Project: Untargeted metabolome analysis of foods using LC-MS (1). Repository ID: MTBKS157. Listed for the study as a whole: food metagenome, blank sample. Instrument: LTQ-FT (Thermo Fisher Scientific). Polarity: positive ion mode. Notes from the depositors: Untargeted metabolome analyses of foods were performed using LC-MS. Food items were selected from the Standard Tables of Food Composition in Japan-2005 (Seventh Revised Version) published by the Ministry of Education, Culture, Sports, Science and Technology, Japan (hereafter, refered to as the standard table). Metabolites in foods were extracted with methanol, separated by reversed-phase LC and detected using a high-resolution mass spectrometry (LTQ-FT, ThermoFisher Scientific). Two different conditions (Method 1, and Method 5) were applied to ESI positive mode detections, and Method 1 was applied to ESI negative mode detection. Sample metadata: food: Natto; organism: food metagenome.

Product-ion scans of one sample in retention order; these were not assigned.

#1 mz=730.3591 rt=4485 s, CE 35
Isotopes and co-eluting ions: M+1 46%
LOW ABUNDANCE, up to 10%	293.2395; 565.1608; 543.3370; 712.2573; 264.1815; 430.3551
LESS ABUNDANT, 10 to 50%	410.2437; 263.1619; 469.2747; 544.3806; 322.1527; 411.3088
ABUNDANT, over 50%	468.1824; 321.0942

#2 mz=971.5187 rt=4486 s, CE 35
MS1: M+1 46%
LESS ABUNDANT, 10 to 50%	841.4793; 541.4885; 669.5622; 949.4108; 485.1841; 960.0871; 724.4351; 759.3720; 526.5026; 611.4468; 642.4186
ABUNDANT, over 50%	581.3275; 405.3993; 645.0522; 897.9306; 825.4968; 939.3443; 953.3511

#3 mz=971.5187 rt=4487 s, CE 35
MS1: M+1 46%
LOW ABUNDANCE, up to 10%	737.4576; 657.8076; 606.1960; 646.2457
LESS ABUNDANT, 10 to 50%	581.3989; 889.0840; 599.5319; 645.2357; 923.8746; 662.9404; 962.7164; 633.0395; 653.4489; 404.9642; 691.7554; 826.3536; 906.3091
ABUNDANT, over 50%	825.2583

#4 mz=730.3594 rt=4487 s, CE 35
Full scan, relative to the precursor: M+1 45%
LOW ABUNDANCE, up to 10%	544.3299; 411.2484; 565.1559; 322.1776; 712.3106; 264.0912; 543.4337
LESS ABUNDANT, 10 to 50%	321.0929; 263.1252; 410.2502; 469.1881; 293.1606
ABUNDANT, over 50%	468.1758

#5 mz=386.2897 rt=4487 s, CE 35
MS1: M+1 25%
ABUNDANT, over 50%	368.3200

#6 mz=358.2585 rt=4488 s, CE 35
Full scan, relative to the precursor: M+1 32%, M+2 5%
LOW ABUNDANCE, up to 10%	312.2537; 322.2346
ABUNDANT, over 50%	340.3123

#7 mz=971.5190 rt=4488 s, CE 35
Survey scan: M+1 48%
LESS ABUNDANT, 10 to 50%	772.0035; 485.8192; 431.3329; 873.5096; 935.1580; 581.3961; 948.7255; 871.5079; 726.0278; 840.6843; 708.1402; 952.0699; 630.6543
ABUNDANT, over 50%	885.2592; 846.8692; 952.9754; 825.2497; 953.7268

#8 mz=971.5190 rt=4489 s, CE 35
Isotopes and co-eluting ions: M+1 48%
LESS ABUNDANT, 10 to 50%	633.2518; 603.1293; 646.4101; 746.4780; 955.5689; 826.1926; 644.9112; 598.9613
ABUNDANT, over 50%	423.7240; 824.4172; 825.2966; 918.8105; 581.7431; 311.2441; 907.1312; 487.0632; 486.4559; 493.2958

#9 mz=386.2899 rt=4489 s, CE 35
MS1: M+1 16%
ABUNDANT, over 50%	368.2329

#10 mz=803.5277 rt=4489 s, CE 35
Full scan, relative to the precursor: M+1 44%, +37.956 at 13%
LOW ABUNDANCE, up to 10%	785.3148; 644.4861
LESS ABUNDANT, 10 to 50%	460.2867; 347.1263
ABUNDANT, over 50%	559.3402; 672.3539

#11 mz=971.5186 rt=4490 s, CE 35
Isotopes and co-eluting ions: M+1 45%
LESS ABUNDANT, 10 to 50%	889.9184; 954.4766; 696.8387; 790.6584; 858.3930; 452.1445; 963.1992; 838.7692; 745.6192; 705.5369; 900.1707
ABUNDANT, over 50%	726.2739; 487.3284; 922.9922; 843.3197; 825.0649; 870.6186; 766.8491

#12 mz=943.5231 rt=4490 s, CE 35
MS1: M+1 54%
LESS ABUNDANT, 10 to 50%	754.3449; 643.4771; 924.7866; 732.1112; 896.7652; 800.8719; 631.4726; 891.5029; 898.5090; 824.2208; 845.8137; 416.9683; 902.4622
ABUNDANT, over 50%	745.8174; 884.3591; 925.9352; 828.1870; 616.8033

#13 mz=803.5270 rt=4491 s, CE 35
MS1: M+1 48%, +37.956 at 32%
LOW ABUNDANCE, up to 10%	785.4926; 347.0564; 644.2338; 319.3070; 531.4062
LESS ABUNDANT, 10 to 50%	460.2070
ABUNDANT, over 50%	559.2999; 672.3308

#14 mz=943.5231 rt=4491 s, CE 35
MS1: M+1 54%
LOW ABUNDANCE, up to 10%	661.9286; 777.1315; 761.7678; 912.3749
LESS ABUNDANT, 10 to 50%	921.3925; 866.1026; 617.1832; 932.4018; 554.5089; 742.1906; 846.2269; 699.6439; 390.0615
ABUNDANT, over 50%	896.8063

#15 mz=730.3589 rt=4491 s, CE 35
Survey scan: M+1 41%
LOW ABUNDANCE, up to 10%	566.2653; 675.7958; 565.3533; 713.4808; 294.1975; 567.5059
LESS ABUNDANT, 10 to 50%	411.2692; 468.2258; 321.1157; 410.2443; 264.0635; 322.1594; 470.3016; 293.1758
ABUNDANT, over 50%	469.2070; 263.1665

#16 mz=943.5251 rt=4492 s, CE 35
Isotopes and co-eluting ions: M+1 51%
LESS ABUNDANT, 10 to 50%	759.2125; 563.9914; 848.5828; 719.8406; 903.8988; 780.5248; 769.4691; 539.2801; 905.6314; 791.6059; 585.7269; 871.6622; 830.5451; 873.6818
ABUNDANT, over 50%	925.7598; 931.3786; 907.1500; 901.2570

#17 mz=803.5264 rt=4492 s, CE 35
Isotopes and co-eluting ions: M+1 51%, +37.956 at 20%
LOW ABUNDANCE, up to 10%	785.3470; 644.3369
LESS ABUNDANT, 10 to 50%	460.3188; 347.1954
ABUNDANT, over 50%	559.3499; 672.3538

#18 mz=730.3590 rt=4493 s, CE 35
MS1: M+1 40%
LOW ABUNDANCE, up to 10%	713.5135; 696.5203; 265.1552; 714.3953; 412.3146
LESS ABUNDANT, 10 to 50%	321.1956; 263.2188; 410.4020; 411.2758; 322.1137; 264.1665; 294.2518; 293.3296; 470.2114; 565.3217; 566.2703
ABUNDANT, over 50%	469.1847; 468.2333

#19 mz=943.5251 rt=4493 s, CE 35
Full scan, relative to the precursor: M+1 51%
LOW ABUNDANCE, up to 10%	875.1616; 937.8372; 894.4624; 423.4928
LESS ABUNDANT, 10 to 50%	828.7761; 720.3945; 922.1423; 547.3412; 497.5866; 762.9704; 918.4196; 851.6265
ABUNDANT, over 50%	907.1893; 926.3983; 842.9852

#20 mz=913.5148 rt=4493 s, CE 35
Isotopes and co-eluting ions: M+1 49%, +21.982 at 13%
LESS ABUNDANT, 10 to 50%	866.9125; 425.2986; 453.5062; 788.6425; 739.4281; 703.7029; 633.4732; 782.3604; 859.3887; 829.2176; 800.9377; 702.0854
ABUNDANT, over 50%	895.1844; 852.4802; 891.1025; 759.3322; 902.5214; 656.7677

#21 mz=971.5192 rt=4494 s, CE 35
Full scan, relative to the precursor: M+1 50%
LESS ABUNDANT, 10 to 50%	813.4317; 675.6257; 832.9175; 770.8242; 916.9920; 937.4409; 585.6351; 339.3228; 841.5438; 728.4420; 844.5225
ABUNDANT, over 50%	940.1370; 955.7044; 958.4760; 851.0141; 879.8035; 904.9752; 733.4168

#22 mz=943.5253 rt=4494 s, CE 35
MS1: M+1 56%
LESS ABUNDANT, 10 to 50%	755.9689; 772.4741; 907.2802; 924.8542; 881.4028; 599.4026; 662.3971; 885.6643; 727.3743
ABUNDANT, over 50%	817.5554; 666.3351; 843.1901; 812.6371

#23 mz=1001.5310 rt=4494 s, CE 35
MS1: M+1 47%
LESS ABUNDANT, 10 to 50%	952.0208; 461.3230; 983.1483; 935.6582; 864.5317; 773.4960; 788.2717; 836.9313; 398.9933; 954.2053; 619.3539; 963.3552; 948.2335; 869.8654
ABUNDANT, over 50%	322.9276; 734.5877; 906.5027; 779.2443

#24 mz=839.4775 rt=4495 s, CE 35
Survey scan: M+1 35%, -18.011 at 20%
LESS ABUNDANT, 10 to 50%	749.1136; 697.1330; 581.4334; 821.4241; 828.3240; 726.7393; 692.5858; 451.0494; 707.2698; 527.2296; 769.2908; 519.3775
ABUNDANT, over 50%	708.6807; 784.8865; 655.9382; 796.5762; 781.1448; 617.1390

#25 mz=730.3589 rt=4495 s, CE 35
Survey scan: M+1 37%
LOW ABUNDANCE, up to 10%	323.1766; 566.3325; 294.2803; 722.3771; 293.1299; 713.3919; 697.0222; 265.1594
LESS ABUNDANT, 10 to 50%	411.2752; 322.1073; 321.0683; 263.1244; 410.2696; 264.2104; 470.3091; 412.1600
ABUNDANT, over 50%	469.1808; 468.1954

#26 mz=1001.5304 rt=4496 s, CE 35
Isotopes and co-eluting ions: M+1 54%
LESS ABUNDANT, 10 to 50%	968.7365; 807.6393; 841.6168; 831.9727; 784.4534; 854.4834; 888.1064; 883.5854; 692.2298; 672.8261
ABUNDANT, over 50%	852.7104; 979.1458; 827.9611; 983.5757; 765.1079; 729.3801; 506.7693; 473.2982

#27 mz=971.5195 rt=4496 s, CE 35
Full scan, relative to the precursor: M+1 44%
LESS ABUNDANT, 10 to 50%	865.7883; 948.9756; 409.4670; 672.2073; 813.0034; 830.9174; 498.0443; 710.4284; 753.7424; 954.6730; 603.5671
ABUNDANT, over 50%	927.7792; 913.3939; 955.3339; 639.4645; 562.8782; 872.6887; 860.1689

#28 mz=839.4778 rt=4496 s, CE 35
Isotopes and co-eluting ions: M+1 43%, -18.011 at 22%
LESS ABUNDANT, 10 to 50%	821.7092; 677.6052; 620.6597; 398.3713; 774.9383; 708.5450; 814.7907; 766.2394; 508.8477; 805.4858; 495.4233; 577.1583; 678.5412; 779.7327; 427.1965
ABUNDANT, over 50%	820.3564; 693.4023; 754.0237

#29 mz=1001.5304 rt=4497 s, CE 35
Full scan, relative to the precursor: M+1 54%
ABUNDANT, over 50%	708.1326; 853.5587; 424.7015; 897.2843

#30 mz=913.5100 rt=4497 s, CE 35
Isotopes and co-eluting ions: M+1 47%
LESS ABUNDANT, 10 to 50%	433.0634; 758.5596; 886.9993; 683.7020; 829.1393; 894.5172; 345.3036; 866.6774; 782.1757; 557.0751; 822.8279
ABUNDANT, over 50%	777.7789; 849.2272; 569.5354; 759.3550; 760.2980; 561.4229; 424.5099

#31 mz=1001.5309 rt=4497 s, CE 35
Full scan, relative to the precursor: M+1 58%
LESS ABUNDANT, 10 to 50%	942.0933; 922.4910; 945.7792; 594.7504; 822.6796; 558.5159; 934.6353; 840.0396; 817.7893; 893.3602; 957.2267; 818.4862; 693.4127; 979.8812; 952.2549
ABUNDANT, over 50%	983.3990; 908.8230; 749.6084

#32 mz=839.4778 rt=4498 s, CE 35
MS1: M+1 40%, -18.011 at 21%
LESS ABUNDANT, 10 to 50%	640.8405; 315.0219; 797.4239; 820.3074; 795.7933; 752.6317; 692.4142; 784.6905; 821.1381; 398.3864
ABUNDANT, over 50%	444.1158; 786.2000; 652.9899; 780.1884; 703.4647; 702.5409

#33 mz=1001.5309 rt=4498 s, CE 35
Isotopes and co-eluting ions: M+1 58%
LESS ABUNDANT, 10 to 50%	929.7064; 985.3547; 702.1348; 984.6079; 871.6213; 970.3091; 965.6401; 796.0465; 802.6544; 288.1461; 435.5057; 809.5934
ABUNDANT, over 50%	948.0769; 800.2946; 881.8241; 831.4221; 925.4246; 983.7100

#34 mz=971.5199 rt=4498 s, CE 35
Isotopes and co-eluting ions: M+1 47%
LESS ABUNDANT, 10 to 50%	955.9043; 711.3874; 955.0569; 898.9674; 695.2198; 881.6736; 849.8552; 806.3701; 489.1951; 663.7711; 648.8069
ABUNDANT, over 50%	920.5988; 957.2568; 894.6608; 860.7435; 842.6397; 949.6942; 935.6194

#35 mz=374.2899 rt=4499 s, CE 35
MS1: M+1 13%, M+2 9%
ABUNDANT, over 50%	356.2240

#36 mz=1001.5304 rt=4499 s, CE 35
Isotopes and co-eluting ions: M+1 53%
LESS ABUNDANT, 10 to 50%	926.1390
ABUNDANT, over 50%	832.1731; 499.7791; 739.6063; 966.5808; 975.9536; 984.2556

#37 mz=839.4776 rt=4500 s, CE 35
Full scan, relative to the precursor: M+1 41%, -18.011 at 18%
LESS ABUNDANT, 10 to 50%	758.7898; 681.6533; 779.4392; 677.8378; 796.3235; 254.2285; 597.6349; 726.2957
ABUNDANT, over 50%	828.6065; 668.4001; 822.0237; 832.6792; 608.1774; 728.0102; 327.8466; 822.6585; 507.5604; 813.9505

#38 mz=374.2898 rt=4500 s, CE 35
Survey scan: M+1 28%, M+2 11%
ABUNDANT, over 50%	356.2364

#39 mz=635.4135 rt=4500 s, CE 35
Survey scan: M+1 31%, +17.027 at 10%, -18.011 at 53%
LESS ABUNDANT, 10 to 50%	618.2903; 287.1573; 625.8818; 505.1915; 572.4095; 626.8286; 421.0253; 353.7225; 521.8692; 437.5286; 562.8830; 347.8383; 538.5688
ABUNDANT, over 50%	617.4163; 602.4105; 590.1785; 620.2435; 604.7220

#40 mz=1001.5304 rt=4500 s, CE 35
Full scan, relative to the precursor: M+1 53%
LESS ABUNDANT, 10 to 50%	986.9274; 872.3817; 693.6192; 976.9900; 945.0226; 752.8373; 889.7649; 824.2900; 960.1355; 815.1257; 569.2738; 956.7118; 813.9426; 948.2939; 683.5507
ABUNDANT, over 50%	986.0496; 985.3379; 819.6400

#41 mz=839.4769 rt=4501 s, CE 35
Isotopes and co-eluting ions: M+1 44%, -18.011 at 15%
LESS ABUNDANT, 10 to 50%	725.5475; 830.7066; 585.3970; 696.0084; 618.8367; 507.1463; 831.7458; 767.3194; 677.6647; 678.6945; 793.4964; 781.0368; 347.3223; 726.8203; 407.4592
ABUNDANT, over 50%	823.0475; 775.5569; 743.1026

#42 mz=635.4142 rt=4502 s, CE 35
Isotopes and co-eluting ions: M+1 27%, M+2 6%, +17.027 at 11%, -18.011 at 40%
LESS ABUNDANT, 10 to 50%	592.1646; 282.1243; 626.0553; 391.4026; 591.3755; 560.6314; 618.3430; 496.2014; 373.1928; 552.8138; 463.3087; 562.6644; 365.1566
ABUNDANT, over 50%	617.4605; 587.0524; 573.3568; 493.0140; 468.2803

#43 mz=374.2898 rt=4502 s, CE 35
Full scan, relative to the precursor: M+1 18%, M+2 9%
ABUNDANT, over 50%	356.2563

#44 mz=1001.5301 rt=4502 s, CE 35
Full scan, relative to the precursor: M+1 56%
LESS ABUNDANT, 10 to 50%	706.4115; 714.3557; 801.3164; 818.8574; 857.7040; 808.5997; 819.5896
ABUNDANT, over 50%	985.1218; 929.5459

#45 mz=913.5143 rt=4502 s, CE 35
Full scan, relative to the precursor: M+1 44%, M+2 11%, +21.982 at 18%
LESS ABUNDANT, 10 to 50%	555.4335; 901.1944; 701.5767; 884.8708; 870.6834; 775.7492; 759.5573; 749.3279; 570.4407; 669.3746; 688.7460; 740.5239; 690.5505; 590.2000
ABUNDANT, over 50%	873.1308; 775.0960; 858.5094; 590.8855

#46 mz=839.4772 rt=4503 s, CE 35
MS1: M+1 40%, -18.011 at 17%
LESS ABUNDANT, 10 to 50%	677.6835; 796.3754; 726.5290; 820.7028; 822.6916; 676.0209; 692.1516; 550.5407; 505.9418; 594.9737; 798.8281; 578.3681; 566.3268; 773.0942; 728.9609
ABUNDANT, over 50%	715.5246; 808.9396; 423.6609

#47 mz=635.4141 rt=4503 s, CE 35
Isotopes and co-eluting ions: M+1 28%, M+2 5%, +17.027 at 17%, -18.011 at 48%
LESS ABUNDANT, 10 to 50%	309.3826; 373.3402; 608.4531; 626.1293; 387.3578; 519.5588; 599.6593; 482.4978; 523.5189; 618.1061; 621.8782; 446.8506; 533.2195; 520.3980; 465.3325; 504.3760
ABUNDANT, over 50%	617.1459; 323.3004

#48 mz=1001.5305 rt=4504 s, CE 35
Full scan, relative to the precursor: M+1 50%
LOW ABUNDANCE, up to 10%	842.0953
LESS ABUNDANT, 10 to 50%	986.6040; 881.4025; 771.6591; 819.4363; 840.2964; 985.8604; 676.1156; 802.3969; 586.4951; 928.0320
ABUNDANT, over 50%	882.4409; 984.9802

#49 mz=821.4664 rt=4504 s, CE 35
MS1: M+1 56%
LESS ABUNDANT, 10 to 50%	709.1887; 423.2262; 405.3829; 469.0415; 396.1239; 448.3909; 760.8886; 702.7156; 649.1308; 684.3776; 735.6397; 738.1425; 481.2221; 701.8522; 688.4523; 397.0676
ABUNDANT, over 50%	803.2534; 802.4822

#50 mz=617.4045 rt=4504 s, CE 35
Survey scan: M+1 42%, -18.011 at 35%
LESS ABUNDANT, 10 to 50%	581.5581; 585.3322; 600.0820; 600.6961; 589.0213; 538.5466; 570.2365; 607.7247; 552.1291; 594.7391; 423.3643; 486.4998; 181.0964; 381.2693; 557.0495; 405.4767
ABUNDANT, over 50%	492.4270; 599.1549

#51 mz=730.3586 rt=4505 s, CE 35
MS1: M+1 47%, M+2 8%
LOW ABUNDANCE, up to 10%	712.4954
LESS ABUNDANT, 10 to 50%	263.2288; 293.2779; 565.2825
ABUNDANT, over 50%	468.1640; 321.1445; 410.3362

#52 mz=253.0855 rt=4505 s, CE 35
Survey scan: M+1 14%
LOW ABUNDANCE, up to 10%	193.1673; 132.8822; 209.0330; 225.2149; 213.1947; 161.1517; 167.0670; 153.0243
LESS ABUNDANT, 10 to 50%	197.2079; 217.2557; 183.1108; 172.9952; 210.9191; 207.1406; 166.1493
ABUNDANT, over 50%	151.0674; 235.1903; 238.1475

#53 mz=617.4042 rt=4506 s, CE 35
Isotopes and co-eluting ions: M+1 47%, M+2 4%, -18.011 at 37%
LESS ABUNDANT, 10 to 50%	585.1760; 492.3848; 557.2322; 581.3550; 600.8283; 479.0572; 546.7342; 608.0293; 529.3865; 293.2097; 583.4903; 332.9630; 536.3182; 417.1820; 516.4302; 517.6522; 464.7734
ABUNDANT, over 50%	599.3826

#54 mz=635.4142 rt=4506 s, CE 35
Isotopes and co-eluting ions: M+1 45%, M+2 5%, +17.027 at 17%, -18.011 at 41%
LESS ABUNDANT, 10 to 50%	614.5123; 627.3021; 561.1074; 561.9288; 587.6440; 578.6341; 600.8963; 523.5447; 488.8439; 491.5181; 464.2335; 356.1591; 585.4683; 525.4953; 485.7165
ABUNDANT, over 50%	323.3298; 618.1450; 619.1192

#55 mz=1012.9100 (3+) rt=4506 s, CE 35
LESS ABUNDANT, 10 to 50%	1985.6139; 1968.6761; 1951.9625; 1867.1731; 1972.6871; 1880.2854; 1869.7804; 1990.2401; 1971.5648; 1932.9686; 1962.1876; 1829.6720; 1975.6609; 1945.4728; 1922.6140
ABUNDANT, over 50%	1999.6487; 1942.9276; 1997.7825

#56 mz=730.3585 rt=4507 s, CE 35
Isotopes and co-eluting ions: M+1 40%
LOW ABUNDANCE, up to 10%	712.5117; 597.4622; 663.8822; 293.2643; 543.5483; 440.4050; 684.4488
LESS ABUNDANT, 10 to 50%	263.1636; 565.1556
ABUNDANT, over 50%	468.2297; 410.3231; 321.0932

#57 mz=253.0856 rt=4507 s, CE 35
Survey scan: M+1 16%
LOW ABUNDANCE, up to 10%	211.1915; 207.0926; 170.8216; 129.0937; 107.0441; 152.1394; 133.0974; 195.1005; 167.1456; 137.0405; 154.9504
LESS ABUNDANT, 10 to 50%	217.1898; 237.9697; 236.0803; 179.1554; 169.0962
ABUNDANT, over 50%	151.0269; 235.2185

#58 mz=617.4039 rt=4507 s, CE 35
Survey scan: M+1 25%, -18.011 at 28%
LESS ABUNDANT, 10 to 50%	387.1587; 470.2026; 417.7858; 442.4090; 477.2486; 567.0400; 471.4196; 540.5988; 574.3337; 584.9296; 429.4712
ABUNDANT, over 50%	599.1865; 492.5519

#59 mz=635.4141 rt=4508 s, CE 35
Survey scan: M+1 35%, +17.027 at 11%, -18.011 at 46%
LESS ABUNDANT, 10 to 50%	513.7095; 600.3925; 612.1080; 570.3552; 474.2351; 619.2797; 323.2708; 447.9995; 617.4061; 564.5593; 601.4701; 567.4567; 324.1617; 593.2394
ABUNDANT, over 50%	618.4096; 627.4921; 464.8621; 521.6159

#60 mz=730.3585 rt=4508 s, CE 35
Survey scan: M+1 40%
LOW ABUNDANCE, up to 10%	713.3526; 617.6312; 264.2407; 600.2572; 294.1961; 523.3484; 721.5818; 712.2641
LESS ABUNDANT, 10 to 50%	469.2617; 263.1310; 411.4605; 565.1218; 293.1442; 322.0523
ABUNDANT, over 50%	468.1339; 410.2733; 321.1461
